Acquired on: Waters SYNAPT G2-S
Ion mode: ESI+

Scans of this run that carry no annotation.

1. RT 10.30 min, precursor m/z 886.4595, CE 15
164.8769 [100.0]
803.9977 [41.2]
857.0911 [38.8]
747.9767 [37.1]
855.2020 [33.0]
764.3876 [32.1]
850.4164 [30.6]
877.5782 [29.9]
778.2247 [26.3]
120.0800 [25.4]
648.9565 [24.9]
626.4979 [24.7]
372.6761 [24.5]
863.0593 [24.3]
864.2111 [21.0]
729.3511 [20.8]
860.0187 [19.8]
825.8719 [19.1]
548.0729 [18.6]
600.8119 [18.2]
830.4379 [18.0]
594.8398 [17.6]

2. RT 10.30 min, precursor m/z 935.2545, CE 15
903.5031 [100.0]
929.2451 [96.7]
923.1418 [96.4]
500.8492 [52.8]
890.5701 [52.2]
781.4293 [46.6]
818.2517 [46.3]
716.3849 [43.0]
879.9911 [42.7]
337.0214 [38.8]
862.1499 [37.3]
859.4388 [35.2]
129.1032 [35.0]
789.6349 [34.9]
572.2939 [34.3]
862.8256 [34.3]
616.7747 [33.4]
799.2366 [32.5]
915.3539 [32.3]
679.9037 [31.1]
910.4594 [29.2]
577.5833 [28.7]

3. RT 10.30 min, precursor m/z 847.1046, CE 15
841.5159 [100.0]
796.1892 [75.6]
809.9349 [56.0]
817.0351 [45.2]
842.0683 [40.7]
686.7324 [38.0]
741.9516 [36.7]
812.4354 [34.6]
455.6875 [34.4]
826.5566 [32.5]
708.5037 [31.3]
780.1625 [31.0]
609.7112 [29.8]
197.1676 [26.5]
776.1504 [26.5]
668.5568 [24.4]
759.3820 [23.5]
843.1375 [23.2]
675.6525 [20.2]
757.0300 [19.0]
823.7819 [19.0]
723.3643 [18.7]

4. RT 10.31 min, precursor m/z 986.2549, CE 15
896.1131 [100.0]
971.8461 [78.3]
852.7652 [77.0]
957.5421 [76.7]
922.6178 [48.3]
866.3661 [46.5]
976.6861 [46.4]
864.1746 [44.4]
880.2683 [43.3]
843.1014 [41.1]
957.0370 [40.6]
890.1628 [40.4]
877.0303 [38.8]
859.4640 [36.7]
936.5015 [35.1]
904.6953 [34.7]
922.7466 [34.4]
949.9401 [33.7]
932.7597 [33.6]
824.5038 [33.3]
887.3481 [33.1]
926.3423 [32.9]

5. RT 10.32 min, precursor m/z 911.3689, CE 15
363.7337 [100.0]
133.1136 [62.1]
759.1929 [57.4]
785.2499 [56.9]
893.5928 [51.6]
857.2107 [45.4]
893.3611 [43.9]
903.0468 [43.9]
821.1871 [43.3]
804.4579 [41.8]
872.1990 [39.0]
745.6007 [36.7]
869.8622 [36.0]
764.8969 [35.0]
624.4132 [31.3]
892.2469 [31.3]
852.8243 [30.9]
508.1727 [30.1]
881.6476 [29.6]
876.7309 [28.4]
876.9494 [27.5]
883.1210 [26.7]

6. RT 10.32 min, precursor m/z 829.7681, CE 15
769.6786 [100.0]
619.3223 [60.9]
797.1465 [56.9]
778.7345 [53.0]
767.0985 [51.8]
755.5168 [48.3]
773.4252 [46.5]
706.7571 [43.9]
818.5426 [43.9]
801.6377 [43.0]
299.1379 [42.2]
623.3321 [42.2]
746.8109 [42.2]
615.2070 [39.6]
779.3995 [37.0]
768.5903 [36.1]
801.4524 [34.4]
245.0721 [33.9]
782.6724 [32.2]
802.0488 [32.2]
537.5809 [31.7]
661.2876 [31.7]

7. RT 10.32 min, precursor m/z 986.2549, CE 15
983.1394 [100.0]
852.7794 [93.7]
219.2116 [84.2]
860.3300 [83.8]
972.7186 [75.9]
883.3420 [72.3]
177.0315 [65.2]
691.6351 [61.7]
905.4940 [58.1]
963.8785 [52.2]
722.4031 [51.8]
851.9523 [50.2]
911.2390 [50.2]
901.7801 [49.4]
946.0882 [48.6]
978.8610 [47.8]
890.9717 [42.3]
672.9921 [39.5]
888.2988 [39.1]
975.7028 [38.3]
323.9182 [37.9]
764.7577 [37.5]

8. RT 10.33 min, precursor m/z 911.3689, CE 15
857.6713 [100.0]
384.3965 [96.8]
859.2839 [78.1]
837.1644 [75.7]
867.3429 [73.7]
826.7889 [64.8]
827.5735 [50.6]
772.6392 [47.4]
820.0797 [45.8]
908.4352 [45.3]
653.3699 [44.9]
896.4504 [41.7]
794.3015 [41.3]
807.9921 [40.9]
515.6843 [40.5]
836.8505 [38.9]
687.1700 [38.5]
874.0256 [38.5]
760.4111 [37.6]
666.5691 [35.6]
573.6358 [35.2]
665.3746 [35.2]

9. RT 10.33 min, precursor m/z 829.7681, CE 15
811.3019 [100.0]
742.4266 [73.5]
753.7369 [68.5]
776.6543 [58.0]
690.3564 [50.0]
790.4286 [48.0]
120.0794 [47.0]
762.9852 [47.0]
586.9841 [43.5]
791.6765 [43.5]
801.1050 [43.5]
70.0651 [42.0]
792.2916 [41.0]
738.0566 [39.0]
752.4231 [37.5]
579.5799 [36.5]
584.8690 [36.5]
439.2627 [35.5]
729.0535 [35.5]
736.6451 [35.0]
522.2666 [34.5]
249.1226 [33.5]

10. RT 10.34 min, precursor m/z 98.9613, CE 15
74.0926 [100.0]
78.0729 [87.1]
52.0236 [40.0]
65.9682 [38.0]
59.9840 [34.6]
74.9172 [24.4]
88.0841 [20.7]
71.9843 [16.9]
95.9181 [13.6]
90.9807 [9.8]
95.0349 [7.8]
81.9324 [6.6]
85.1101 [6.0]
64.9159 [5.4]
54.8961 [5.1]

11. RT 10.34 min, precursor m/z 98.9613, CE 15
96.8715 [100.0]

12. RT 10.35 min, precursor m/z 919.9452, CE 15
795.0893 [100.0]
918.0933 [84.4]
55.9594 [77.1]
896.9056 [66.9]
890.9237 [66.0]
803.9892 [64.7]
811.9297 [56.7]
892.4415 [52.7]
897.3504 [52.6]
413.0020 [46.2]
827.1309 [45.4]
853.4977 [41.3]
272.3028 [40.8]
137.1267 [39.8]
905.4147 [39.6]
391.7033 [38.8]
830.5262 [37.6]
853.4215 [37.3]
841.3185 [36.4]
884.7846 [34.0]
839.2343 [32.2]
860.1951 [32.0]

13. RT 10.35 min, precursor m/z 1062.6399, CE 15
865.2297 [100.0]
664.7712 [92.7]
838.9252 [63.8]
169.8970 [63.2]
985.0990 [54.5]
975.8542 [51.7]
860.2399 [43.5]
976.8365 [40.5]
1059.1632 [40.5]
197.0903 [38.8]
748.8545 [37.6]
970.3103 [37.6]
717.7551 [37.1]
712.3911 [33.4]
736.6069 [32.6]
802.8268 [30.9]
902.6100 [30.3]
987.3157 [29.5]
993.8477 [28.4]
923.8162 [28.1]
948.4880 [27.8]
835.1307 [27.5]

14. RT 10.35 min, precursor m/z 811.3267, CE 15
707.5294 [100.0]
404.9162 [71.7]
217.0680 [50.8]
747.8852 [49.8]
768.6061 [46.0]
789.9076 [43.4]
306.1765 [42.8]
120.0803 [40.2]
780.0040 [37.3]
778.0985 [36.6]
129.1052 [28.6]
717.9825 [28.6]
193.1015 [23.8]
807.1512 [23.5]
737.3873 [22.2]
635.9732 [21.9]
681.3602 [21.9]
646.8636 [21.5]
786.2007 [21.5]
770.7188 [20.9]
195.7652 [20.6]
754.8649 [20.3]

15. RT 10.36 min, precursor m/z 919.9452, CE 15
621.0146 [100.0]
547.6379 [63.3]
765.0703 [56.1]
773.1421 [55.4]
882.2540 [54.1]
825.8395 [42.1]
684.0093 [41.6]
905.3422 [40.8]
725.7875 [36.5]
675.7485 [36.0]
912.4584 [35.2]
707.5673 [31.9]
843.0162 [31.6]
893.9810 [29.9]
830.8234 [29.3]
857.4710 [25.8]
910.6672 [25.8]
110.0702 [23.7]
667.1749 [23.5]
871.9575 [23.5]
650.9921 [23.0]
563.6941 [22.2]

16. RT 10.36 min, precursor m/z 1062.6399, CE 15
816.6138 [100.0]
778.9105 [84.8]
880.7955 [75.0]
716.2639 [69.6]
855.9503 [67.6]
921.0085 [65.7]
972.1558 [62.3]
611.3040 [51.0]
825.3024 [48.5]
960.7922 [47.6]
937.2838 [44.1]
753.9482 [43.6]
1015.4506 [42.7]
1001.0588 [41.7]
870.9220 [40.7]
1044.5652 [40.7]
923.0724 [40.2]
849.4777 [38.7]
958.0153 [36.8]
1052.5076 [36.8]
621.3273 [36.3]
795.9303 [35.3]

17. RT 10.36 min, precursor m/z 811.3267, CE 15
745.9327 [100.0]
553.0948 [93.0]
797.2509 [57.5]
768.5459 [55.6]
737.8909 [54.2]
788.2844 [48.6]
689.1622 [47.7]
593.0639 [46.7]
757.4039 [46.3]
120.0813 [44.8]
771.4295 [44.8]
712.1990 [43.9]
670.8714 [38.3]
774.7905 [35.3]
623.2731 [33.2]
742.9689 [31.8]
759.9694 [31.3]
770.9775 [30.4]
786.9972 [30.4]
131.0790 [29.9]
452.1836 [29.0]
598.4875 [29.0]

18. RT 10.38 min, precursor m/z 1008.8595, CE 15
907.2768 [100.0]
835.7065 [92.2]
921.3636 [81.2]
868.9419 [77.7]
967.1586 [73.3]
923.6606 [70.1]
936.3270 [67.1]
953.8248 [64.6]
890.2448 [59.7]
945.4025 [56.9]
996.8207 [55.8]
971.3829 [53.7]
959.1312 [51.1]
945.3810 [50.4]
768.8198 [48.8]
991.0842 [44.8]
938.8279 [44.7]
865.7408 [43.8]
95.1115 [38.4]
953.8721 [38.4]
817.7826 [37.1]
88.9518 [36.4]

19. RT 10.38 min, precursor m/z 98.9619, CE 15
65.1157 [100.0]

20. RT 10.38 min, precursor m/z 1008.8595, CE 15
651.8284 [100.0]
882.6579 [96.7]
913.1042 [85.9]
1002.1989 [76.7]
525.5042 [71.5]
551.6584 [70.8]
998.5555 [63.7]
996.6512 [60.7]
950.2018 [60.0]
953.0478 [57.8]
999.5363 [55.6]
992.3978 [53.7]
876.2835 [52.2]
979.0237 [50.0]
213.8613 [49.3]
701.1761 [47.4]
745.7896 [45.9]
856.3572 [45.9]
898.9288 [45.9]
956.2756 [45.9]
1005.9852 [45.6]
810.2800 [45.2]

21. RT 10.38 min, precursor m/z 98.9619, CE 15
76.6568 [100.0]

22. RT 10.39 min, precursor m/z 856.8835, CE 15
832.9855 [100.0]
808.7640 [61.5]
804.2131 [53.3]
724.1804 [48.4]
829.4565 [46.2]
63.9126 [44.8]
803.8115 [43.0]
783.1804 [40.0]
361.1560 [34.0]
724.5679 [30.1]
829.8181 [27.1]
651.5309 [25.8]
212.0524 [25.4]
843.0380 [24.4]
809.9703 [23.7]
821.6374 [23.4]
781.9911 [21.5]
760.6703 [21.1]
838.8414 [20.8]
656.2557 [20.1]
798.3389 [19.5]
784.4781 [19.3]

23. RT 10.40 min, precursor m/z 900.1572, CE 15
330.3028 [100.0]
728.0565 [47.7]
787.3145 [38.1]
886.1696 [36.1]
571.8166 [35.8]
713.2609 [35.8]
845.9939 [35.2]
800.5155 [32.4]
891.2894 [28.8]
881.7369 [27.6]
559.8447 [26.5]
814.8853 [24.9]
748.5674 [24.4]
415.8317 [24.2]
835.5856 [23.7]
836.6111 [23.3]
187.1452 [22.4]
892.7214 [22.1]
543.3043 [20.5]
608.8295 [18.7]
691.1182 [18.7]
304.1507 [18.3]

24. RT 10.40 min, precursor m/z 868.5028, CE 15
190.7889 [100.0]
817.5896 [28.8]
795.4133 [23.1]
761.4079 [14.7]
335.3575 [13.7]
831.4504 [13.3]
777.3994 [12.8]
750.1415 [11.9]
725.7642 [11.8]
784.3896 [11.7]
799.4304 [11.4]
865.4786 [9.7]
726.4681 [8.7]
70.0672 [8.3]
816.0651 [7.9]
110.0734 [7.7]
429.7311 [7.5]
120.0834 [7.5]
832.1018 [7.2]
849.1143 [7.2]
721.7441 [6.9]
846.2026 [6.9]

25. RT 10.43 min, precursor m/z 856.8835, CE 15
635.0114 [100.0]
110.0705 [83.2]
655.3594 [66.4]
848.7568 [63.2]
759.4418 [59.2]
789.6950 [59.2]
807.4158 [54.4]
768.6541 [53.6]
849.7337 [51.2]
333.1810 [50.4]
741.3929 [50.4]
724.3552 [48.8]
654.8591 [45.6]
662.6946 [44.8]
676.8853 [44.8]
90.0533 [43.2]
484.2548 [43.2]
791.0868 [41.6]
827.2013 [40.8]
490.3066 [39.2]
804.7659 [39.2]
71.0690 [38.4]

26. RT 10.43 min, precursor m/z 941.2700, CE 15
809.9516 [100.0]
726.9056 [90.7]
475.9203 [76.3]
766.6446 [74.6]
718.4320 [72.0]
747.8225 [71.2]
802.4305 [68.7]
74.0972 [67.8]
744.4031 [66.1]
686.9702 [65.2]
700.5859 [65.2]
705.4008 [61.9]
249.1584 [59.3]
185.0938 [57.6]
525.5909 [56.8]
728.7531 [56.8]
921.7748 [54.2]
850.1284 [53.4]
795.7781 [51.7]
86.0975 [50.0]
393.2175 [50.0]
632.6869 [50.0]

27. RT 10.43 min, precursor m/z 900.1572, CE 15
803.7876 [100.0]
641.6481 [97.6]
487.2608 [91.0]
807.1080 [88.5]
742.3782 [84.4]
86.0958 [68.8]
533.2506 [67.2]
136.0757 [64.7]
120.0825 [59.9]
70.0647 [57.4]
620.1814 [53.3]
640.5074 [51.9]
596.9771 [50.8]
377.1909 [50.3]
133.0830 [50.0]
398.2783 [50.0]
796.3929 [50.0]
822.9484 [47.5]
592.3000 [46.7]
440.2278 [45.1]
286.1544 [44.3]
506.2924 [43.4]

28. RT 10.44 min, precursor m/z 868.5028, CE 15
813.7440 [100.0]
120.0810 [92.4]
199.1058 [78.3]
511.7816 [71.7]
820.4976 [71.7]
615.2770 [67.9]
866.9517 [67.0]
86.0969 [64.1]
637.2966 [63.2]
768.2956 [63.2]
821.1514 [63.2]
547.3229 [62.3]
819.8906 [61.3]
669.7452 [60.4]
783.9642 [58.5]
812.8464 [57.6]
747.8922 [54.7]
826.8054 [54.7]
409.7705 [53.8]
842.1702 [50.9]
129.1032 [50.0]
635.3273 [50.0]

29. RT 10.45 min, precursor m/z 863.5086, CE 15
794.2479 [100.0]
861.7469 [56.6]
150.9972 [45.4]
847.9267 [45.3]
832.9894 [31.3]
852.2458 [26.7]
56.8984 [24.6]
94.9891 [20.9]
110.8830 [18.2]
861.1412 [18.2]
851.0082 [17.8]
82.9033 [17.1]
851.5757 [16.8]
841.2401 [16.6]
74.9168 [16.5]
133.0715 [16.0]
754.3144 [15.9]
861.1952 [15.1]
782.7936 [14.9]
841.9026 [14.9]
850.2985 [14.5]
96.1014 [13.9]

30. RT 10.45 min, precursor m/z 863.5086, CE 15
200.2421 [100.0]
667.3959 [84.1]
84.0827 [81.2]
842.0104 [80.8]
736.0449 [70.3]
786.3951 [63.2]
835.4637 [61.5]
825.9949 [60.4]
664.4800 [56.1]
673.3748 [56.1]
620.8136 [54.4]
677.6759 [53.3]
755.4290 [47.8]
226.9290 [46.7]
779.6697 [45.6]
294.1811 [43.9]
643.6761 [42.8]
158.1013 [41.7]
857.9436 [39.0]
833.2622 [36.8]
149.8848 [36.3]
526.9545 [35.2]
